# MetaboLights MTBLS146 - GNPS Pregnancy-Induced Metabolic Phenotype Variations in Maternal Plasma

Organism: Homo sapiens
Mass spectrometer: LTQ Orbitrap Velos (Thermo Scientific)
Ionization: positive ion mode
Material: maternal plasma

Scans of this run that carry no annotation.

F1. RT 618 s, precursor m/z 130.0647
(70.077, 3.6)|(74.084, 100.0)|(84.090, 63.2)|(85.090, 14.3)|(86.051, 15.8)|(86.993, 68.9)|(88.114, 5.9)|(98.081, 17.8)|(99.101, 4.8)|(102.139, 30.4)|(103.067, 8.1)|(112.063, 25.1)|(113.032, 11.8)

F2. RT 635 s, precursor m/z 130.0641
(56.033, 5.0)|(74.080, 37.8)|(84.076, 100.0)|(85.113, 21.0)|(86.076, 27.2)|(87.017, 96.4)|(98.123, 15.7)|(99.062, 9.3)|(100.103, 4.1)|(101.125, 9.2)|(102.130, 34.0)|(103.144, 9.5)|(112.135, 34.8)|(113.135, 27.8)

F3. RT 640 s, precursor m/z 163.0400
(107.137, 12.2)|(121.109, 4.9)|(130.999, 20.8)|(133.069, 100.0)|(134.032, 10.5)|(135.149, 21.3)|(145.133, 6.0)|(149.086, 8.4)

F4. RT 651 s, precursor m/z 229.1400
(88.106, 6.7)|(111.114, 7.3)|(117.095, 3.6)|(129.053, 32.4)|(147.028, 48.4)|(173.114, 4.4)|(187.080, 14.3)|(193.164, 15.8)|(194.223, 3.2)|(197.094, 9.1)|(199.108, 3.0)|(201.105, 8.0)|(211.124, 100.0)|(212.175, 6.4)

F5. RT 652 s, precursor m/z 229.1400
(83.072, 3.8)|(111.040, 6.7)|(129.085, 34.1)|(141.155, 5.7)|(147.031, 42.9)|(169.221, 3.1)|(185.157, 3.2)|(187.103, 11.6)|(193.101, 13.7)|(194.138, 3.3)|(197.008, 14.7)|(201.096, 7.6)|(202.062, 3.0)|(211.102, 100.0)|(212.121, 4.0)

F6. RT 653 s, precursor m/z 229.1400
(111.150, 7.3)|(129.082, 34.5)|(141.094, 5.0)|(147.058, 50.4)|(169.195, 3.2)|(183.091, 4.0)|(187.142, 12.1)|(193.159, 12.3)|(197.161, 11.3)|(201.135, 7.3)|(211.132, 100.0)|(212.122, 3.7)

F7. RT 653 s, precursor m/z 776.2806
(548.089, 10.7)|(567.392, 18.0)|(575.018, 8.9)|(628.627, 7.8)|(634.879, 8.1)|(638.533, 15.7)|(646.553, 20.3)|(647.502, 12.3)|(661.323, 9.4)|(662.483, 22.2)|(677.964, 15.3)|(687.622, 7.8)|(703.609, 15.8)|(730.722, 12.8)|(731.495, 30.0)|(732.430, 11.7)|(733.557, 7.4)|(739.421, 10.2)|(740.499, 19.7)|(741.564, 8.4)|(747.582, 51.5)|(748.466, 17.2)|(749.943, 11.5)|(757.588, 100.0)|(758.586, 61.6)|(759.661, 13.0)|(763.200, 14.5)|(766.699, 39.9)

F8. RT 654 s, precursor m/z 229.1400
(88.107, 4.6)|(111.108, 7.4)|(129.103, 34.8)|(147.068, 47.3)|(169.091, 4.4)|(183.186, 3.6)|(187.114, 9.7)|(193.137, 9.0)|(194.181, 3.1)|(197.086, 11.3)|(201.166, 7.5)|(211.129, 100.0)|(212.184, 6.1)

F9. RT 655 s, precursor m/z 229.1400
(111.075, 7.6)|(129.083, 27.3)|(141.124, 5.6)|(147.098, 43.0)|(169.129, 8.1)|(173.213, 3.6)|(183.203, 6.3)|(187.223, 10.7)|(193.118, 12.4)|(197.109, 8.3)|(201.089, 5.0)|(211.150, 100.0)|(212.227, 6.2)

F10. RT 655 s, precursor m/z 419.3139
(127.142, 41.9)|(149.020, 18.9)|(237.223, 3.0)|(266.230, 8.3)|(273.239, 3.9)|(275.152, 100.0)|(291.225, 3.8)|(293.224, 37.1)|(306.259, 4.1)|(320.313, 4.8)|(334.334, 3.4)|(345.275, 3.3)|(348.223, 5.6)|(350.230, 3.1)|(357.428, 4.2)|(373.172, 7.6)|(374.369, 6.2)|(375.307, 5.7)|(376.354, 3.4)|(383.389, 3.9)|(387.347, 5.0)|(391.244, 25.6)|(401.306, 40.1)|(402.323, 16.5)|(404.698, 4.1)|(410.495, 4.1)

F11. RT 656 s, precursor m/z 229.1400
(83.071, 4.1)|(88.081, 3.8)|(111.046, 6.9)|(129.053, 30.8)|(141.081, 3.2)|(147.034, 41.6)|(169.113, 5.7)|(173.185, 4.3)|(183.158, 3.8)|(185.099, 3.4)|(187.086, 11.5)|(193.069, 9.0)|(197.053, 7.3)|(201.069, 9.3)|(211.082, 100.0)|(212.147, 7.0)

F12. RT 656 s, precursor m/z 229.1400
(111.140, 7.5)|(129.083, 29.2)|(147.079, 39.1)|(169.166, 5.3)|(173.163, 3.4)|(185.140, 3.9)|(187.140, 11.1)|(193.104, 14.9)|(199.082, 3.7)|(201.182, 9.8)|(211.169, 100.0)|(212.242, 4.0)|(214.025, 4.1)

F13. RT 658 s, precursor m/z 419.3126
(149.000, 19.3)|(167.130, 4.3)|(207.257, 3.9)|(208.219, 4.0)|(266.271, 4.8)|(275.136, 100.0)|(291.192, 7.5)|(293.160, 37.5)|(297.891, 4.7)|(306.333, 6.4)|(308.298, 5.5)|(318.295, 7.3)|(332.283, 4.3)|(348.378, 5.6)|(350.258, 7.4)|(357.403, 4.0)|(359.290, 4.7)|(362.378, 4.3)|(373.364, 9.1)|(374.322, 12.0)|(375.365, 7.1)|(376.386, 8.6)|(383.185, 8.1)|(384.121, 9.3)|(391.315, 47.6)|(401.353, 64.8)|(402.254, 26.0)|(410.233, 13.4)

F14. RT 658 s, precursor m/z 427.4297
(199.041, 6.5)|(211.171, 6.3)|(217.087, 4.9)|(299.347, 4.6)|(314.291, 3.0)|(330.259, 3.7)|(339.382, 38.1)|(340.268, 4.8)|(356.297, 4.0)|(357.422, 4.6)|(381.383, 4.3)|(395.398, 100.0)|(399.304, 9.5)|(409.346, 30.5)|(410.299, 13.9)|(413.406, 6.9)

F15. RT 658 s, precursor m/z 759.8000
(619.516, 39.8)|(627.657, 76.5)|(640.656, 46.0)|(659.100, 49.5)|(673.775, 39.6)|(680.692, 36.7)|(684.229, 95.0)|(690.316, 36.5)|(710.160, 33.4)|(713.328, 36.2)|(719.704, 100.0)|(721.084, 50.0)|(725.116, 61.9)|(729.976, 100.0)|(735.430, 68.7)|(741.427, 67.8)|(742.444, 71.5)|(743.646, 34.3)|(744.956, 43.2)|(747.244, 34.0)|(749.810, 69.6)|(750.491, 52.4)|(751.919, 64.6)

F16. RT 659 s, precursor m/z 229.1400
(101.131, 3.6)|(111.128, 5.6)|(129.102, 36.5)|(141.173, 5.4)|(147.071, 42.9)|(169.107, 4.5)|(183.115, 6.5)|(187.111, 15.8)|(193.130, 13.6)|(197.081, 10.6)|(201.137, 12.0)|(211.185, 100.0)|(212.172, 5.2)|(214.253, 6.8)

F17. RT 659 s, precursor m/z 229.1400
(83.046, 3.8)|(111.133, 4.7)|(129.096, 34.2)|(147.034, 39.3)|(169.151, 3.9)|(173.131, 5.2)|(183.218, 5.5)|(187.201, 11.2)|(193.157, 13.4)|(197.187, 9.2)|(201.103, 10.9)|(211.120, 100.0)|(212.186, 4.5)|(214.198, 4.4)

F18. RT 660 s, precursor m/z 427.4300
(339.358, 43.8)|(357.390, 3.6)|(394.475, 8.5)|(395.444, 100.0)|(399.261, 4.0)|(409.317, 12.1)|(410.280, 5.5)|(413.373, 7.4)

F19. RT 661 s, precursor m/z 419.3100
(127.120, 35.6)|(149.017, 20.9)|(208.185, 3.5)|(275.137, 100.0)|(293.237, 34.3)|(375.298, 3.5)|(383.218, 4.9)|(384.119, 3.8)|(387.354, 3.8)|(391.310, 14.1)|(401.336, 28.1)|(402.352, 10.3)

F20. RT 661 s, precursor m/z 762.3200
(561.280, 13.9)|(632.376, 20.5)|(633.363, 14.0)|(647.523, 13.4)|(648.370, 20.5)|(661.516, 14.0)|(673.726, 11.9)|(674.562, 11.3)|(683.878, 11.5)|(689.368, 19.9)|(690.500, 12.4)|(696.720, 11.0)|(715.276, 21.1)|(716.400, 17.2)|(717.556, 32.0)|(718.454, 14.7)|(719.601, 13.1)|(725.590, 10.7)|(726.483, 19.4)|(733.444, 53.7)|(739.389, 11.0)|(740.302, 11.5)|(743.385, 94.3)|(744.419, 100.0)|(745.394, 12.9)|(747.753, 20.9)|(752.876, 43.6)|(754.362, 19.2)

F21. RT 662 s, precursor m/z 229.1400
(111.043, 7.2)|(117.046, 3.1)|(129.006, 31.0)|(133.125, 3.2)|(141.124, 4.3)|(147.066, 40.5)|(159.172, 5.3)|(173.120, 3.8)|(183.164, 4.6)|(187.120, 17.5)|(193.084, 11.6)|(194.219, 3.4)|(197.068, 11.3)|(200.207, 3.2)|(201.175, 6.4)|(211.119, 100.0)|(212.163, 5.4)|(214.127, 3.9)

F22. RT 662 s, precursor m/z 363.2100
(121.144, 10.4)|(147.157, 4.3)|(187.176, 3.5)|(201.179, 3.7)|(209.199, 3.4)|(223.224, 5.1)|(225.224, 4.9)|(231.244, 3.9)|(239.227, 4.6)|(241.294, 6.9)|(249.285, 7.8)|(251.267, 7.9)|(263.300, 4.2)|(267.302, 28.0)|(269.336, 14.8)|(273.310, 4.2)|(279.322, 6.8)|(281.338, 17.1)|(285.333, 5.4)|(291.328, 18.1)|(297.338, 19.6)|(299.359, 5.3)|(309.333, 58.0)|(315.331, 7.7)|(317.295, 4.4)|(327.337, 100.0)|(335.310, 8.6)|(345.347, 61.6)

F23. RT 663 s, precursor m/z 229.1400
(111.113, 7.0)|(129.067, 34.4)|(141.056, 4.3)|(147.079, 39.8)|(173.226, 3.6)|(183.114, 4.8)|(185.133, 3.1)|(187.181, 15.1)|(193.181, 11.5)|(194.238, 4.1)|(197.188, 8.9)|(199.097, 3.3)|(201.151, 13.0)|(202.233, 3.7)|(211.172, 100.0)|(212.248, 6.1)

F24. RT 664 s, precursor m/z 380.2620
(139.000, 7.3)|(153.031, 4.9)|(167.039, 19.2)|(181.036, 10.2)|(209.121, 23.3)|(210.054, 100.0)|(279.199, 14.1)|(280.224, 21.3)

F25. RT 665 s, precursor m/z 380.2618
(138.996, 6.5)|(152.996, 5.0)|(167.020, 16.3)|(181.019, 10.2)|(209.098, 20.4)|(210.046, 100.0)|(279.191, 13.6)|(280.205, 20.5)

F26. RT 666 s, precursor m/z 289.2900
(88.111, 27.1)|(106.134, 100.0)|(107.128, 10.5)

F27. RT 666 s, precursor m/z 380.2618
(139.008, 6.4)|(153.020, 5.1)|(167.026, 18.8)|(181.016, 10.1)|(209.106, 20.3)|(210.063, 100.0)|(279.242, 16.0)|(280.213, 19.8)

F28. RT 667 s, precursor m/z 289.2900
(88.100, 27.4)|(106.132, 100.0)|(107.105, 9.7)|(270.319, 27.7)

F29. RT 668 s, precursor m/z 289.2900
(88.148, 27.0)|(102.144, 8.4)|(106.120, 84.8)|(107.107, 8.3)|(244.325, 7.6)|(270.361, 100.0)|(271.359, 28.0)

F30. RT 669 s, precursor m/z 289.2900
(107.142, 100.0)|(243.126, 5.2)|(272.196, 4.0)
